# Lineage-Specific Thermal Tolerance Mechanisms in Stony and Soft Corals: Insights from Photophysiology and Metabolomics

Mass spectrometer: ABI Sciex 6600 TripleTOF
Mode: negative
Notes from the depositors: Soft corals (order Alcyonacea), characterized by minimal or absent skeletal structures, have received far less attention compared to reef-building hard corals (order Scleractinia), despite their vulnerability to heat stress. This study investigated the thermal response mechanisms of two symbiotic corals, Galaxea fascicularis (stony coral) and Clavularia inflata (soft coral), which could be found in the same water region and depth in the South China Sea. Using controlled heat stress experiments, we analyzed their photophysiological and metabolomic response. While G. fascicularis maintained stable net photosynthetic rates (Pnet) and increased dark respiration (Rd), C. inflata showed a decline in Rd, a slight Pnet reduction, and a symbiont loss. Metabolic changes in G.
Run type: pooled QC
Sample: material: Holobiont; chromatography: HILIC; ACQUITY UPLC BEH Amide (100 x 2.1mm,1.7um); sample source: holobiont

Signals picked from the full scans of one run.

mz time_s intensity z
79.030 227 7.0e6 -
114.056 227 1.0e6 -
212.057 228 4.6e6 1
112.040 228 3.5e6 -
166.015 228 2.4e6 -
237.088 228 1.1e6 -
376.115 228 6.9e5 -
230.094 228 6.4e5 -
465.145 229 1.4e6 -
86.001 229 6.4e5 -
194.906 229 1.1e6 -
120.032 229 6.5e5 -
344.999 229 6.3e5 -
164.035 229 5.9e5 -
91.030 230 1.1e7 -
187.010 230 2.5e6 -
202.988 230 2.0e6 -
414.229 230 6.0e5 -
266.090 231 1.2e6 -
79.030 231 6.8e6 -
197.808 231 6.6e6 -
199.805 231 3.5e6 -
130.889 232 2.5e6 -
215.033 232 1.8e6 -
128.892 232 1.8e6 -
78.919 232 1.5e6 -
80.917 232 1.5e6 -
249.028 232 1.2e6 -
96.046 232 8.5e5 -
217.030 232 6.9e5 -
103.040 232 3.2e6 -
201.802 232 8.8e5 -
216.998 232 6.1e5 -
472.234 233 3.4e6 1
152.039 233 3.0e6 -
160.842 233 1.2e6 -
516.224 234 7.7e5 -
116.025 234 6.3e6 -
89.015 234 5.4e6 1
314.065 234 1.5e6 -
181.062 234 1.3e6 -
316.062 234 6.3e5 -
119.062 235 6.1e5 -
194.906 236 1.1e6 -
423.288 236 8.1e5 -
106.041 237 9.2e6 -
510.321 237 1.9e6 1
110.036 238 4.9e6 -
231.062 239 2.5e6 -
160.041 239 5.8e5 -
80.965 240 2.5e6 -
152.039 240 2.4e6 -
279.003 240 2.0e6 1
234.040 240 7.9e5 -
436.993 240 7.4e5 -
191.020 240 7.1e5 -
256.086 240 1.0e7 1
136.991 240 5.2e6 1
239.071 240 2.5e6 -
232.042 240 1.7e6 -
294.981 240 1.6e6 -
197.013 240 1.0e6 -
259.061 240 9.0e5 -
356.981 240 7.7e5 -
79.957 240 6.6e5 -
421.015 240 6.1e5 -
79.030 241 6.8e6 -
91.030 242 1.1e7 -
116.025 242 5.5e6 -
90.010 242 3.6e6 -
156.067 242 1.4e6 -
110.036 243 5.1e6 -
86.001 243 5.9e5 -
106.041 244 9.5e6 -
195.811 244 5.3e6 -
151.051 244 1.3e6 -
149.995 245 1.3e7 -
386.086 245 2.1e6 -
413.105 245 8.9e5 -
92.928 245 8.3e5 -
388.083 245 6.6e5 -
186.079 245 6.5e5 -
183.016 248 1.6e6 -
486.250 249 7.5e6 1
303.233 249 2.4e6 -
308.089 249 2.3e6 -
405.278 249 2.0e6 -
528.261 249 1.7e6 -
235.073 249 1.5e6 -
686.286 249 1.3e6 -
294.073 249 1.2e6 -
390.131 249 1.0e6 -
376.115 249 9.8e5 -
284.078 249 9.8e5 -
223.036 249 9.7e5 -
238.036 249 9.4e5 -
78.919 249 8.5e5 -
337.105 249 8.5e5 -
194.956 249 6.3e5 -
334.971 249 6.1e5 -
142.051 250 1.3e6 -
169.062 250 3.0e6 1
311.074 250 9.5e5 -
327.051 250 6.3e5 -
122.976 252 1.0e6 -
216.998 254 7.0e5 -
217.047 254 7.0e5 -
201.016 254 5.9e5 -
91.030 254 1.0e7 -
238.039 254 7.7e5 -
167.013 256 1.2e6 -
98.025 258 5.9e6 1
227.006 258 5.0e6 -
333.050 258 2.0e6 -
140.010 258 1.3e6 -
259.013 258 8.1e5 -
241.083 258 6.1e5 -
149.995 258 1.1e7 -
224.033 258 6.3e6 -
134.895 258 3.8e6 -
256.059 258 2.7e6 -
226.030 258 2.2e6 -
80.917 258 1.5e6 -
168.015 258 1.4e6 -
240.028 258 1.4e6 -
136.892 258 1.2e6 -
78.919 258 1.2e6 -
120.009 258 1.0e6 -
194.906 260 2.5e6 -
294.930 261 1.7e6 -
151.015 262 3.1e6 1
94.030 262 2.5e6 -
195.005 262 5.8e5 -
124.004 262 1.3e6 -
486.250 263 2.9e6 -
164.072 264 7.9e5 -
333.050 264 1.4e7 1
168.034 264 2.3e6 -
91.030 265 9.7e6 -
152.996 266 1.9e6 -
117.929 266 5.9e5 -
116.929 266 5.4e6 -
108.020 266 4.0e6 1
201.030 268 1.2e6 -
218.103 269 8.2e5 -
317.004 269 7.1e5 -
86.001 270 7.2e5 -
130.087 270 1.3e6 -
667.000 270 6.3e5 -
110.036 271 4.7e6 -
89.024 271 1.2e6 -
184.073 271 1.0e6 -
157.062 271 8.4e5 -
169.062 272 1.6e6 -
223.028 272 1.2e6 -
175.025 272 1.1e6 -
441.018 272 1.0e6 -
300.049 272 8.1e5 -
116.035 272 7.1e5 -
149.995 273 1.1e7 -
91.030 273 9.6e6 -
197.808 273 4.2e6 -
195.811 273 3.9e6 -
185.010 273 2.4e6 -
95.025 273 2.2e6 -
199.805 273 2.1e6 -
501.027 273 1.7e6 -
379.004 273 6.6e5 -
86.001 273 6.3e5 -
222.052 274 5.1e6 1
181.048 274 4.9e6 -
138.042 274 2.6e6 -
260.024 274 2.3e6 -
517.005 274 1.2e6 1
157.036 274 8.1e5 -
139.026 274 6.9e6 1
96.020 274 1.6e6 -
166.995 274 8.5e5 -
164.021 274 7.8e5 -
290.034 275 1.4e6 -
282.006 275 1.1e6 -
502.028 275 8.4e5 -
162.839 275 6.8e5 -
201.035 275 6.2e5 -
201.038 275 5.9e5 -
130.041 276 2.3e6 -
326.022 276 1.2e6 1
485.049 276 6.7e5 -
141.017 276 5.6e6 -
312.016 276 6.4e5 -
343.037 277 6.2e6 1
108.020 277 4.0e6 -
175.061 277 2.8e6 -
174.993 277 2.4e6 -
253.060 277 2.1e6 -
226.049 277 1.9e6 -
283.029 277 1.7e6 -
199.988 277 1.0e6 -
301.027 277 1.0e6 -
188.005 277 8.2e5 -
222.135 277 7.3e5 -
189.980 277 6.3e5 -
359.015 278 9.8e6 1
374.992 278 4.4e6 1
256.059 278 1.5e6 -
341.999 278 1.3e6 -
159.015 278 6.0e5 -
99.020 278 1.1e7 -
186.008 278 2.8e6 -
220.996 278 1.5e6 -
283.130 278 1.2e6 -
258.057 278 6.2e5 -
110.036 279 4.6e6 -
218.104 280 8.2e5 -
88.015 281 7.6e5 -
486.250 283 1.7e6 1
249.019 283 6.2e5 -
315.039 284 2.7e6 1
197.808 285 6.0e6 -
195.811 285 4.6e6 -
199.805 285 2.8e6 -
91.030 286 9.0e6 -
116.929 286 3.7e6 -
227.006 286 1.8e6 -
194.906 287 2.1e6 -
241.083 287 1.2e6 -
140.010 287 6.6e5 -
124.007 288 1.7e6 -
185.022 289 2.8e6 -
210.026 289 8.8e5 -
134.895 289 8.4e5 -
372.087 289 6.0e5 -
146.046 290 2.8e6 -
162.041 290 2.5e6 -
79.957 290 1.5e6 -
299.006 290 9.8e5 -
152.996 290 7.6e5 -
188.057 290 6.3e5 -
442.106 290 6.2e5 -
97.041 291 1.7e6 -
173.057 291 1.4e6 -
155.046 291 7.4e5 -
382.097 291 6.8e5 -
640.243 291 6.5e5 -
557.152 291 5.8e5 -
144.067 291 9.6e6 1
158.046 291 4.6e6 1
206.049 291 2.5e6 1
229.003 291 1.8e6 -
175.025 291 1.4e6 -
312.094 291 1.0e6 1
71.014 292 2.3e6 -
161.046 292 2.0e6 -
147.030 293 2.0e6 -
192.034 293 1.0e6 -
411.163 293 7.5e5 -
210.041 293 6.1e5 -
201.088 293 1.2e7 1
158.082 293 8.9e6 1
300.094 293 7.0e6 1
129.019 293 7.0e6 -
204.088 293 3.9e6 1
213.026 293 2.9e6 -
137.036 293 2.5e6 -
169.062 293 1.9e6 -
377.193 293 1.6e6 -
194.059 293 1.4e6 -
242.067 293 1.3e6 -
657.321 293 1.2e6 1
230.103 293 1.0e6 -
219.101 293 1.0e6 -
228.073 293 9.1e5 -
306.120 293 6.8e5 -
240.147 293 5.9e5 -
85.029 294 2.8e6 -
193.035 294 2.3e6 -
260.078 294 1.7e6 1
231.099 294 1.6e6 -
205.083 294 7.4e5 -
173.036 294 7.4e5 -
274.093 294 6.8e5 -
114.092 294 6.7e5 -
110.036 295 4.3e6 -
230.078 295 3.5e6 -
212.068 295 1.1e6 -
132.030 295 7.6e5 -
399.162 295 2.4e6 1
316.072 295 1.4e6 -
220.083 295 1.1e6 -
210.054 295 8.6e5 -
328.072 295 6.8e5 -
241.003 295 5.9e5 -
245.114 296 6.2e6 1
82.030 296 3.1e6 -
75.009 296 2.5e6 -
192.052 296 2.2e6 -
195.044 296 1.4e6 -
233.114 297 1.3e6 -
481.166 297 7.4e5 -
541.175 297 5.8e5 -
211.098 297 4.6e6 1
167.108 297 3.6e6 -
382.097 297 7.9e5 -
458.083 297 7.6e5 -
174.041 298 4.2e6 1
191.067 298 3.0e6 -
142.051 298 1.2e6 -
313.114 298 1.1e6 -
442.106 298 1.0e6 1
116.035 298 1.0e6 -
299.006 298 8.7e5 -
126.020 298 7.8e5 -
215.129 298 6.0e5 -
367.105 299 5.6e6 1
366.109 299 1.4e6 -
156.030 299 1.1e6 -
164.035 299 6.5e5 -
184.062 299 4.5e6 -
138.020 299 4.2e6 -
111.009 299 2.7e6 -
94.030 299 1.7e6 -
283.029 300 1.4e6 1
303.156 300 7.2e5 -
80.965 300 6.3e5 -
286.078 301 2.7e6 1
176.057 301 1.9e6 -
198.045 301 1.9e6 -
136.992 301 1.0e6 -
191.020 301 9.7e5 -
243.992 301 9.6e5 -
444.068 301 8.3e5 -
667.141 301 4.4e6 1
130.051 301 2.4e6 -
302.056 301 1.3e6 -
482.169 301 8.0e5 -
294.120 302 8.8e6 1
441.142 302 2.6e6 1
330.096 302 2.0e6 -
357.115 302 1.2e6 -
325.098 302 1.1e6 -
179.056 302 1.0e6 -
332.093 302 7.0e5 -
96.960 302 7.0e5 -
180.981 302 6.1e5 -
253.093 303 8.0e6 1
289.070 303 1.2e6 -
113.024 303 1.1e6 -
215.033 303 2.2e6 -
120.009 303 1.2e6 -
217.031 303 6.3e5 -
301.177 304 1.9e6 1
227.140 304 1.1e6 -
140.035 305 1.9e6 -
162.041 305 3.4e6 -
114.020 305 1.6e6 -
133.992 306 7.9e5 -
419.156 306 6.7e5 -
149.995 307 9.9e6 -
197.808 307 5.3e6 -
195.811 307 4.1e6 -
199.805 307 2.8e6 -
224.033 307 2.6e6 -
134.895 307 2.2e6 -
217.048 307 7.6e5 -
80.917 307 7.6e5 -
136.892 307 7.1e5 -
160.842 307 6.8e5 -
155.002 307 6.6e5 -
236.068 307 9.8e5 -
244.094 308 6.0e5 -
163.061 309 8.3e5 -
102.056 309 7.8e5 -
106.981 309 6.6e5 -
181.072 310 5.1e6 1
314.121 310 2.3e6 1
157.098 310 1.7e6 -
369.121 310 9.0e5 -
427.216 310 8.1e5 -
270.085 310 7.0e5 -
371.137 310 6.4e5 -
127.051 311 4.7e6 -
254.112 311 2.7e6 1
367.208 311 2.7e6 -
330.099 311 2.0e6 1
315.039 311 1.9e6 -
396.124 311 1.0e6 -
272.035 311 9.8e5 -
472.110 311 7.1e5 -
105.019 311 7.0e5 -
209.042 311 6.8e5 -
182.032 311 7.5e5 -
331.071 312 9.8e6 1
116.929 312 7.9e6 -
168.981 312 8.3e5 -
168.015 314 1.8e6 -
176.057 314 6.9e5 -
117.929 315 1.3e6 -
374.992 315 1.1e6 -
116.929 315 1.2e7 -
194.906 315 9.4e6 -
